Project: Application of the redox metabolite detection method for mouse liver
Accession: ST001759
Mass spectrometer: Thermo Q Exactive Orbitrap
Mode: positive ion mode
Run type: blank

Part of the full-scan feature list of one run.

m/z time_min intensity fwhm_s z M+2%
74.096 0.09 5.6e7 8 - -
378.261 0.19 2.9e4 15 - -
280.162 0.19 2.7e4 20 - -
74.114 0.22 8.7e4 24 - -
159.157 0.22 3.2e4 9 - -
230.916 0.22 2.8e4 35 - -
738.659 0.24 4.2e4 140 - -
404.236 0.27 2.7e4 18 - -
74.096 0.29 4.3e7 20 - -
860.767 0.29 3.1e4 30 - -
127.075 0.29 2.8e4 11 - -
200.201 0.29 2.7e4 9 - -
118.068 0.32 3.5e4 110 - -
285.200 0.32 3.4e4 116 - -
116.016 0.32 2.8e4 12 - -
413.341 0.34 3.6e4 20 - -
208.934 0.34 3.6e4 30 - -
157.122 0.34 3.1e4 23 - -
296.243 0.34 3.0e4 20 - -
179.997 0.34 3.0e4 54 - -
754.689 0.34 3.0e4 11 - -
574.494 0.42 3.9e4 101 - -
74.080 0.44 5.8e4 15 - -
289.273 0.44 2.8e4 11 - -
74.096 0.47 3.2e7 6 - -
138.091 0.47 3.3e4 241 - -
155.118 0.47 3.2e4 8 - -
127.112 0.47 3.1e4 21 - -
741.678 0.47 3.1e4 29 - -
164.136 0.49 3.3e4 15 - -
317.149 0.49 2.9e4 20 - -
220.199 0.49 2.7e4 20 - -
287.221 0.54 3.8e4 15 - -
337.143 0.59 2.9e4 113 - -
142.086 0.59 2.9e4 12 - -
417.040 0.59 2.8e4 11 - -
277.237 0.64 2.7e4 9 - -
279.180 0.64 2.7e4 23 - -
480.234 0.67 3.0e4 47 - -
74.096 0.69 2.5e7 9 - -
411.179 0.69 3.7e4 18 - -
366.321 0.69 2.7e4 14 - -
158.190 0.72 2.9e4 91 - -
252.159 0.72 2.8e4 18 - -
369.351 0.77 2.8e4 137 - -
125.096 0.79 3.6e4 51 - -
521.439 0.79 3.4e4 18 - -
767.693 0.79 3.4e4 59 - -
155.047 0.82 2.8e4 18 - -
445.332 0.84 3.0e4 47 - -
150.128 0.87 2.8e4 36 - -
710.627 0.90 3.4e4 35 - -
417.376 0.90 3.3e4 17 - -
665.465 0.90 3.1e4 41 - -
209.013 0.90 3.1e4 15 - -
305.171 0.90 3.0e4 41 - -
74.096 0.92 2.0e7 14 - -
629.553 0.92 3.6e4 284 - -
155.118 0.92 3.4e4 53 - -
344.892 0.92 3.2e4 48 - -
123.080 0.92 3.0e4 15 - -
332.999 0.92 2.8e4 18 - -
185.117 0.95 3.0e4 24 - -
478.388 1.00 3.0e4 17 - -
872.767 1.02 3.2e4 32 - -
127.112 1.02 3.2e4 20 - -
358.980 1.02 3.0e4 65 - -
432.387 1.02 2.9e4 26 - -
157.122 1.02 2.8e4 15 - -
496.420 1.05 3.2e4 30 - -
891.818 1.05 3.2e4 78 - -
79.021 1.07 3.1e4 63 - -
860.767 1.07 3.0e4 57 - -
626.534 1.10 3.0e4 32 - -
600.468 1.12 3.0e4 8 - -
521.439 1.12 2.8e4 18 - -
356.222 1.12 2.7e4 11 - -
376.060 1.15 3.0e4 56 - -
888.799 1.15 2.7e4 33 - -
898.782 1.17 3.8e4 131 - -
107.967 1.17 3.2e4 33 - -
425.364 1.17 2.8e4 8 - -
224.185 1.20 3.2e4 17 - -
127.075 1.22 2.8e4 26 - -
74.096 1.25 1.7e7 20 - -
934.872 1.32 3.6e4 62 - -
908.857 1.32 2.7e4 18 - -
847.755 1.37 4.5e4 98 - -
337.296 1.37 4.1e4 103 - -
74.097 1.40 1.2e7 6 - -
754.690 1.40 2.8e4 39 - -
229.086 1.42 3.1e4 17 - -
459.415 1.45 2.9e4 15 - -
466.410 1.47 2.7e4 14 - -
74.096 1.50 1.2e7 18 - -
339.311 1.50 6.5e4 71 - -
317.149 1.50 2.9e4 48 - -
338.341 1.50 2.7e4 27 - -
107.967 1.52 2.7e4 21 - -
713.647 1.55 2.9e4 30 - -
